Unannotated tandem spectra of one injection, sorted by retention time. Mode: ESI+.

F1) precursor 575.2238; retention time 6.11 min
[
233.077 6
242.925 4
261.106 25
262.104 5
330.069 4
337.101 87
338.106 11
343.019 4
344.895 4
365.137 100
366.133 18
367.137 7
411.031 4
490.698 4
]

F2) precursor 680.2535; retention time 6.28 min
[
337.102 45
338.104 8
339.108 2
365.134 100
366.137 25
367.138 3
]

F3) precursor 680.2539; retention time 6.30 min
[
243.093 1
336.119 1
337.102 49
338.105 7
365.134 100
366.138 22
367.134 4
]

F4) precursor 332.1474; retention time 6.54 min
[
77.033 1
81.065 2
95.042 1
105.029 83
106.033 8
111.119 1
149.056 100
150.059 13
197.019 3
205.006 1
215.020 2
297.209 1
315.264 1
]

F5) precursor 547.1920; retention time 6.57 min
[
233.076 12
287.147 2
303.951 2
305.064 2
306.846 2
320.838 2
337.101 100
338.107 28
339.106 3
383.859 1
419.125 2
427.763 2
428.105 2
503.963 2
]

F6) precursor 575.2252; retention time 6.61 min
[
133.082 5
233.076 6
261.107 37
262.115 7
331.185 5
337.103 100
338.108 22
338.152 6
365.050 5
365.134 95
366.138 37
407.067 5
478.331 5
491.767 6
]

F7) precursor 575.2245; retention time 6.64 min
[
164.914 8
177.114 5
233.077 9
261.108 27
262.110 8
337.101 92
338.107 19
365.133 100
366.138 9
388.808 5
404.986 5
457.053 7
478.333 5
499.080 5
]

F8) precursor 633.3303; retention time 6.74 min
[
113.044 4
133.081 4
166.084 4
177.107 6
235.128 4
254.093 6
319.223 100
320.223 14
327.217 4
337.099 16
338.115 4
365.131 7
550.813 4
630.331 4
]

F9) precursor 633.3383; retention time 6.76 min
[
87.054 5
133.981 6
169.038 6
234.079 4
319.222 100
319.259 11
320.224 13
337.103 29
362.876 5
365.120 7
374.760 5
429.245 8
495.085 4
613.335 5
]

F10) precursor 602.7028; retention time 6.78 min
[
133.081 10
164.909 7
175.091 9
199.123 7
228.174 8
261.107 20
276.155 6
337.101 17
365.135 100
366.136 14
409.058 13
414.932 7
525.274 7
557.895 7
]

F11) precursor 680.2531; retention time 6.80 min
[
337.102 48
338.108 11
365.134 100
366.137 21
367.134 3
]

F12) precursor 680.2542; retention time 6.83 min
[
337.103 49
338.105 8
339.113 2
365.134 100
366.138 21
367.139 5
]

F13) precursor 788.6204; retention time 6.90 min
[
107.959 11
131.065 10
184.071 100
186.067 8
375.047 9
379.027 8
396.871 11
415.248 8
445.225 15
491.021 8
577.006 10
594.682 8
628.159 7
684.384 9
]

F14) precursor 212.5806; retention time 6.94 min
[
95.020 8
105.029 100
107.097 8
127.091 9
129.016 7
145.011 7
147.977 7
149.056 34
157.078 9
182.031 16
184.000 10
198.102 9
199.042 12
200.046 7
]

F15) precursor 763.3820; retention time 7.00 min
[
184.071 18
230.198 5
261.215 4
306.849 4
313.281 4
321.140 5
322.143 5
347.194 4
365.135 7
366.130 5
421.229 100
422.233 22
423.238 5
495.704 4
]

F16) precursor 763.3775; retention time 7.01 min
[
146.978 8
165.078 8
177.111 8
184.071 26
223.065 8
311.307 8
337.105 18
340.828 7
421.229 100
422.235 23
445.223 11
534.775 8
539.722 7
674.705 8
]

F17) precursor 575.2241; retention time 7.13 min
[
133.083 6
149.050 5
152.992 5
233.070 6
261.109 19
262.109 5
322.897 5
337.102 67
338.107 18
365.136 100
366.132 25
367.142 5
398.758 6
503.866 5
]

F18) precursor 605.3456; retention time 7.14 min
[
133.087 2
239.152 3
261.110 7
291.226 14
292.233 1
292.250 1
308.857 1
337.102 100
338.107 33
365.136 15
436.771 2
485.271 2
577.634 2
605.353 2
]

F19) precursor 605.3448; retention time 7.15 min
[
144.075 2
233.075 2
257.928 2
261.106 2
289.099 2
291.227 11
292.229 4
337.101 100
338.104 18
339.065 2
339.108 4
365.129 9
366.130 4
525.561 2
]

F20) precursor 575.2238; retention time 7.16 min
[
150.058 7
233.073 13
261.104 23
262.114 14
328.007 6
328.163 6
337.103 67
338.101 26
343.191 7
365.134 100
366.135 21
395.954 6
430.761 8
538.296 6
]

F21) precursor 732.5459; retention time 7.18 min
[
111.064 8
124.998 8
137.129 8
184.070 100
289.178 11
306.289 8
337.108 17
365.133 9
410.245 8
443.163 9
481.156 8
481.258 10
603.919 9
692.891 8
]

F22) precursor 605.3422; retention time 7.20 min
[
133.077 8
164.911 5
181.018 5
261.107 11
261.134 6
263.158 8
291.197 5
291.228 15
337.101 100
338.111 19
341.179 5
365.133 61
366.138 18
586.952 6
]

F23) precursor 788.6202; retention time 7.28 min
[
89.057 5
177.110 7
184.070 100
185.070 17
237.252 6
337.108 7
341.300 10
365.135 7
445.226 8
506.830 6
512.724 6
605.571 8
683.300 6
788.629 7
]

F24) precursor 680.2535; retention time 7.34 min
[
337.103 52
338.104 10
365.134 100
366.138 23
367.140 3
]

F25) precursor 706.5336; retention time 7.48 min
[
104.103 2
124.998 6
125.022 2
137.131 2
184.069 57
185.070 4
337.102 3
340.289 2
365.132 100
366.144 17
428.214 2
563.505 5
646.383 2
693.720 3
]

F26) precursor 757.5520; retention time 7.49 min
[
135.098 8
184.071 100
306.280 11
337.099 27
365.147 8
366.142 9
418.892 9
445.234 24
512.927 8
526.355 8
596.002 9
659.121 9
695.445 13
754.521 11
]

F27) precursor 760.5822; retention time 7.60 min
[
87.037 7
117.090 6
162.117 8
184.070 100
306.275 7
313.283 6
339.965 8
367.332 7
435.184 6
445.236 20
446.236 15
507.147 9
508.785 6
731.997 7
]

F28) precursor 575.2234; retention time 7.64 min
[
87.042 5
105.064 4
152.044 5
180.978 4
233.074 7
243.091 8
261.107 42
267.139 7
337.068 5
337.101 100
338.109 12
365.133 82
365.222 5
366.137 22
]

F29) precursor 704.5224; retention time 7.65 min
[
177.110 4
184.070 60
185.079 4
199.121 3
311.299 2
365.135 100
365.241 3
366.136 17
394.946 3
500.745 3
513.408 3
563.499 3
635.897 3
644.891 3
]

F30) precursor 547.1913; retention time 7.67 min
[
133.087 2
149.015 2
164.919 3
169.051 2
233.075 11
337.102 100
338.107 14
338.198 2
340.116 2
365.138 3
365.206 2
400.963 2
407.732 2
440.840 2
]

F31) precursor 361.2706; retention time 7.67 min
[
105.029 100
106.033 14
122.999 3
163.072 49
164.074 3
191.998 2
200.071 2
255.047 2
359.226 4
359.259 3
]

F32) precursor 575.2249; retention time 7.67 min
[
89.059 7
177.110 5
230.992 4
251.125 4
259.094 6
261.110 40
262.120 7
263.123 6
337.101 100
338.107 21
343.980 5
365.135 93
366.139 27
373.229 4
]

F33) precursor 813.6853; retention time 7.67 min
[
109.913 7
183.104 7
184.071 100
185.077 15
204.088 7
249.899 7
264.267 7
281.125 7
309.285 8
337.105 20
340.112 11
418.745 9
675.401 7
793.568 7
]

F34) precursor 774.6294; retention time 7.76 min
[
97.107 7
98.981 11
173.122 12
182.931 8
184.071 100
233.166 8
330.875 7
337.108 14
482.354 9
591.522 6
605.564 7
719.461 6
758.475 9
772.991 7
]

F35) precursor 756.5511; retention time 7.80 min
[
131.062 9
155.096 11
184.071 100
188.101 9
205.075 9
306.275 19
337.102 17
365.142 12
445.221 11
491.022 8
572.473 11
572.784 9
696.459 11
754.528 8
]

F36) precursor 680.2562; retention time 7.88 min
[
243.097 2
337.103 41
338.106 7
339.107 2
365.134 100
366.138 24
367.142 4
]

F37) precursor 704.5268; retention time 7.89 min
[
109.098 2
163.068 6
175.130 2
177.101 2
184.071 72
185.075 4
199.203 2
337.105 6
339.284 3
365.133 100
366.136 13
563.505 15
564.504 2
591.534 2
]

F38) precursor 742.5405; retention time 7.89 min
[
146.980 6
177.113 7
178.110 9
184.072 45
264.240 7
287.118 8
306.278 100
307.296 6
308.290 17
337.275 16
368.852 8
437.092 6
454.746 7
553.325 7
]

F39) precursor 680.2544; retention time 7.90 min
[
337.103 49
338.105 9
339.110 1
365.134 100
366.137 25
367.141 4
]

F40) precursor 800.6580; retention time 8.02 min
[
121.096 10
177.113 8
184.071 100
261.104 9
309.294 7
313.307 8
337.101 9
350.833 9
365.137 10
392.733 9
621.485 8
699.060 7
745.481 13
762.671 8
]

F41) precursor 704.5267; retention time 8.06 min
[
117.088 2
135.129 2
163.070 3
184.069 90
185.068 3
237.217 2
254.140 2
338.104 3
365.131 100
366.140 15
391.235 2
563.497 7
564.503 7
565.513 2
]

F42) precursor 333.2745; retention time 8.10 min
[
77.033 2
77.045 2
105.028 76
105.060 3
105.078 1
106.034 8
107.046 2
121.023 1
149.056 100
150.059 11
151.061 2
251.106 1
331.202 2
333.274 2
]

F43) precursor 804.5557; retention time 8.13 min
[
164.921 6
175.144 6
184.071 100
199.125 6
255.225 5
270.229 5
309.279 9
337.093 6
621.489 9
622.504 10
745.477 19
746.480 5
769.705 5
804.554 12
]

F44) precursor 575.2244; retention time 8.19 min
[
109.857 4
234.086 4
261.105 44
262.110 4
265.142 4
321.914 4
337.102 94
338.105 14
363.238 4
365.131 100
366.137 23
473.009 4
491.036 4
508.280 5
]

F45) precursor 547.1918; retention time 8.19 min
[
99.039 3
135.078 2
177.116 2
225.061 2
233.075 15
234.087 3
244.980 2
250.939 2
337.102 100
338.105 13
339.105 2
365.133 5
427.021 2
465.230 2
]

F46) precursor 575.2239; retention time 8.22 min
[
89.056 4
200.955 4
233.073 4
243.089 6
261.108 51
262.110 8
263.122 5
263.155 4
337.101 87
338.109 23
365.133 100
366.137 15
367.136 4
440.943 4
]

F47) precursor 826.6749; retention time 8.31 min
[
91.070 5
111.116 5
147.117 5
184.070 100
185.070 5
309.280 9
310.287 4
337.107 12
366.139 5
471.075 5
513.053 4
647.495 10
695.462 4
728.520 4
]

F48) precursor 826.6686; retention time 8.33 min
[
131.067 6
143.080 6
146.985 5
181.024 6
184.069 100
185.073 7
265.154 6
297.749 6
299.252 6
309.283 6
337.109 7
365.148 8
728.525 5
826.670 16
]

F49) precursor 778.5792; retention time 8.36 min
[
115.071 5
117.083 3
175.132 5
184.070 100
337.099 4
404.917 3
447.293 3
462.996 3
466.942 3
468.907 3
526.799 3
581.879 3
758.618 4
776.638 4
]

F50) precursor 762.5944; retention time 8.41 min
[
146.089 5
184.071 100
185.069 5
221.142 6
283.856 4
292.867 4
337.100 7
365.126 4
390.739 6
445.228 26
457.235 12
459.247 7
759.566 7
760.565 4
]

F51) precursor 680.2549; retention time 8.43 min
[
243.093 2
337.103 43
338.107 8
339.111 1
365.134 100
366.139 20
367.142 3
]

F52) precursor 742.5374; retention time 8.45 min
[
184.069 58
188.093 8
232.072 7
306.276 100
307.286 12
308.293 63
309.264 7
309.296 20
324.277 8
371.014 7
409.753 11
427.251 9
429.266 7
433.225 10
]

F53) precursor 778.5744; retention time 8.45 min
[
117.081 4
159.134 4
184.070 100
233.175 5
304.935 4
309.263 5
338.104 6
367.279 4
416.743 4
426.788 4
664.627 4
774.625 6
775.628 6
776.635 4
]

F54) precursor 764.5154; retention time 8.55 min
[
124.994 7
184.070 100
185.073 10
194.993 7
201.102 8
221.105 8
221.138 9
279.230 9
306.861 8
309.276 8
335.106 6
337.276 10
457.226 32
459.250 16
]

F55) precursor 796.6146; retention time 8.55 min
[
133.078 8
184.069 100
220.116 7
272.972 7
309.272 7
336.869 8
346.879 6
365.132 15
483.582 9
605.553 7
606.547 11
613.508 7
737.528 12
738.534 6
]

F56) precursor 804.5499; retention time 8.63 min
[
124.996 3
146.976 12
184.069 100
185.075 8
186.074 4
309.277 7
337.115 4
346.976 3
437.231 4
494.264 3
599.508 5
621.483 12
745.477 12
804.557 15
]

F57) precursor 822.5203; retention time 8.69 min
[
133.082 10
184.069 100
199.102 14
207.123 9
268.006 11
300.903 10
309.308 9
326.819 9
364.905 9
467.300 10
642.924 10
679.745 9
754.535 18
760.483 10
]

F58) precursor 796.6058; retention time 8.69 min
[
125.000 10
184.071 100
184.112 10
196.076 9
233.076 8
283.173 8
311.296 8
337.100 12
338.108 12
339.287 8
426.816 8
523.470 8
591.561 7
735.528 8
]

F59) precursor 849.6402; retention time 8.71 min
[
133.081 9
133.097 9
135.115 11
146.981 9
168.110 10
184.070 100
309.281 10
337.100 8
526.331 11
623.748 8
683.463 9
754.510 9
782.542 9
807.984 11
]

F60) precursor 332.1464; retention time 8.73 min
[
95.045 3
105.029 81
106.032 11
111.058 2
121.095 2
146.063 2
149.056 100
150.059 10
151.059 3
218.961 1
230.134 1
]

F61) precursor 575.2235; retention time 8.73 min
[
149.057 3
164.921 7
259.091 5
261.106 41
311.177 3
337.105 100
338.104 19
365.135 68
365.315 3
366.134 23
367.140 4
494.278 4
559.857 3
573.532 3
]

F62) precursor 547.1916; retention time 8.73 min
[
232.122 3
233.077 23
234.118 3
261.106 4
337.015 3
337.041 3
337.103 100
337.307 3
338.109 29
339.105 3
346.787 4
365.138 6
419.120 5
544.388 3
]

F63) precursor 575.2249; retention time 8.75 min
[
135.002 5
199.085 5
224.889 5
233.084 5
233.908 4
261.106 33
262.104 4
337.100 80
338.104 9
338.201 4
339.100 4
365.134 100
366.138 5
367.135 4
]

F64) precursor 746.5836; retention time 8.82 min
[
87.037 13
90.056 8
133.082 15
149.130 9
184.071 100
221.138 12
306.280 18
307.281 14
308.291 14
309.301 20
313.273 20
337.100 19
338.105 9
347.784 8
]

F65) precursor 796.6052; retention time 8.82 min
[
184.071 100
185.074 7
189.043 6
283.175 6
309.277 6
311.296 15
339.295 7
365.132 9
376.208 6
457.224 6
497.237 6
609.633 6
642.569 6
738.531 6
]

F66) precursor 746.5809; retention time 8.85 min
[
144.077 8
169.031 7
184.069 100
184.212 7
211.087 8
261.141 7
306.270 19
308.296 19
309.288 14
313.272 7
337.284 8
365.141 10
366.136 7
605.546 7
]

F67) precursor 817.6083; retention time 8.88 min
[
184.034 12
184.067 100
185.072 12
267.017 10
309.283 12
337.100 19
365.143 15
384.756 10
426.392 10
813.673 10
814.483 11
814.627 15
814.700 13
815.636 22
]

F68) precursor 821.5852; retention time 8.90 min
[
168.106 9
171.097 8
175.126 8
184.072 100
188.102 11
229.142 9
233.168 14
309.271 10
337.094 9
365.132 10
383.325 9
571.460 13
754.538 10
755.556 10
]

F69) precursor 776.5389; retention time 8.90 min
[
117.086 6
175.129 20
184.069 100
185.070 5
207.141 6
233.170 5
309.274 5
339.293 9
398.278 5
465.342 5
512.375 5
737.512 6
773.634 6
774.635 18
]

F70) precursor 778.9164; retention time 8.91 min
[
175.132 5
184.070 100
233.166 5
244.161 7
273.178 5
291.216 11
360.245 5
447.294 6
563.383 6
583.893 5
721.476 11
722.473 5
775.629 12
776.649 6
]

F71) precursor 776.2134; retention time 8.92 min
[
117.085 10
131.067 9
157.118 10
175.130 30
184.070 100
185.072 11
215.171 8
233.169 12
291.208 11
309.274 14
349.256 9
597.477 10
679.446 9
774.650 46
]

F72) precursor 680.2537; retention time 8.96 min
[
337.103 40
338.107 8
339.109 1
365.134 100
366.136 22
367.142 4
]

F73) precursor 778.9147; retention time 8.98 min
[
157.119 11
175.130 17
176.133 6
177.110 13
184.070 100
233.180 7
291.215 7
309.279 6
456.303 8
505.343 8
679.457 9
721.481 9
775.636 12
776.637 8
]

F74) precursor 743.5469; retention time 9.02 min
[
155.096 10
177.106 12
184.069 68
184.098 8
306.278 100
307.283 11
308.291 86
309.290 11
310.304 8
326.822 10
337.090 10
446.244 8
605.555 24
683.401 9
]

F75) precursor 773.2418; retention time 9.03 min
[
117.116 4
157.119 6
173.118 6
184.070 100
185.074 8
233.174 11
309.274 6
310.268 5
337.100 9
339.288 9
447.304 4
515.385 4
771.509 4
771.558 4
]

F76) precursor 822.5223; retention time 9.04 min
[
99.077 8
124.078 9
184.071 100
207.162 7
284.142 7
309.272 18
310.277 8
320.904 8
337.106 7
522.750 8
619.401 7
660.547 8
754.545 11
763.601 10
]

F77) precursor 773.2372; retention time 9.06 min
[
117.088 8
175.127 12
184.070 100
185.069 6
233.171 13
235.787 5
291.224 10
433.236 5
505.335 6
740.519 5
769.500 5
770.566 10
771.533 5
771.583 9
]

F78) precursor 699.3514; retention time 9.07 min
[
148.098 4
163.078 11
164.914 4
177.107 5
184.069 14
231.018 5
311.258 5
337.101 100
338.076 6
338.104 21
339.106 8
365.137 7
407.181 5
426.694 5
]

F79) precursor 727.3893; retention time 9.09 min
[
86.094 5
109.098 4
133.079 5
147.002 5
164.006 7
164.916 4
184.069 40
212.042 5
309.281 10
337.108 9
338.232 5
365.132 100
366.136 30
411.175 7
]

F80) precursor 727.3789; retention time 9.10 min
[
97.099 6
184.067 12
216.919 7
244.845 4
310.276 9
337.103 16
338.102 5
339.290 6
365.135 100
366.138 23
366.198 5
388.901 4
589.550 4
669.459 6
]

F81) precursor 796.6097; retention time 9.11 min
[
146.978 8
165.085 6
184.071 100
254.137 7
310.281 10
365.144 6
390.786 5
395.208 7
459.244 6
477.824 6
597.476 5
605.544 13
606.545 6
613.510 8
]

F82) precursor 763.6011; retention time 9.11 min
[
184.070 100
185.074 26
186.074 4
233.170 2
309.269 5
311.300 3
337.272 5
445.229 3
446.238 4
759.571 34
760.481 5
760.582 33
761.566 9
763.601 7
]

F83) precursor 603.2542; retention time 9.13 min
[
164.911 4
184.891 7
217.183 6
242.844 6
247.162 6
261.111 12
291.119 5
337.100 14
353.052 6
365.133 100
365.178 5
366.129 7
367.136 4
381.971 5
]

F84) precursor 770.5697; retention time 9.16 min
[
117.089 12
157.121 10
164.002 9
175.129 11
177.110 12
184.069 100
233.176 15
314.293 9
337.108 13
338.105 16
721.479 8
758.577 19
759.572 13
770.566 14
]

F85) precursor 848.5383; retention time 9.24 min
[
146.977 13
184.070 38
309.274 13
311.295 10
313.283 10
597.483 17
598.495 10
721.448 13
721.494 18
722.492 18
780.555 100
781.549 51
782.559 20
848.537 17
]

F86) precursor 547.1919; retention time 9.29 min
[
90.969 2
188.076 2
209.094 2
233.074 11
244.844 2
324.826 2
326.798 2
331.950 1
337.042 2
337.103 100
338.055 2
338.104 20
339.119 3
450.301 2
]

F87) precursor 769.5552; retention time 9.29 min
[
117.084 13
137.102 11
175.132 18
184.069 100
210.119 13
397.199 10
453.341 12
597.482 10
627.533 15
721.494 20
758.570 37
759.580 23
767.561 20
769.554 14
]

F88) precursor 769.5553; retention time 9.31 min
[
115.073 7
175.128 14
184.069 100
233.168 27
337.091 7
367.266 8
371.240 7
506.775 8
737.501 7
755.548 11
756.574 7
758.569 59
759.567 19
760.564 11
]

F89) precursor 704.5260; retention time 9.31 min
[
95.078 1
163.074 6
184.071 15
309.267 1
320.878 1
322.058 2
337.105 2
338.105 2
365.133 100
366.096 1
366.135 14
367.140 1
563.496 6
564.509 4
]

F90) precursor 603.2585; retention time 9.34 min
[
244.848 5
259.239 7
261.106 24
291.114 7
291.170 5
337.105 31
365.138 100
366.139 21
601.512 23
]

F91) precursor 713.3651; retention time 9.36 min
[
233.190 6
242.847 5
263.247 5
283.278 4
306.276 37
312.129 4
337.105 100
337.144 7
338.101 14
339.317 4
366.134 12
367.346 5
514.711 5
555.943 4
]

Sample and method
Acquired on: maXis
Study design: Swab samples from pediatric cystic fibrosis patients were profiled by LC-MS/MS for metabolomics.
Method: maXis LC-MS/MS
Run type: pooled QC
Study: Pediatric CF samples
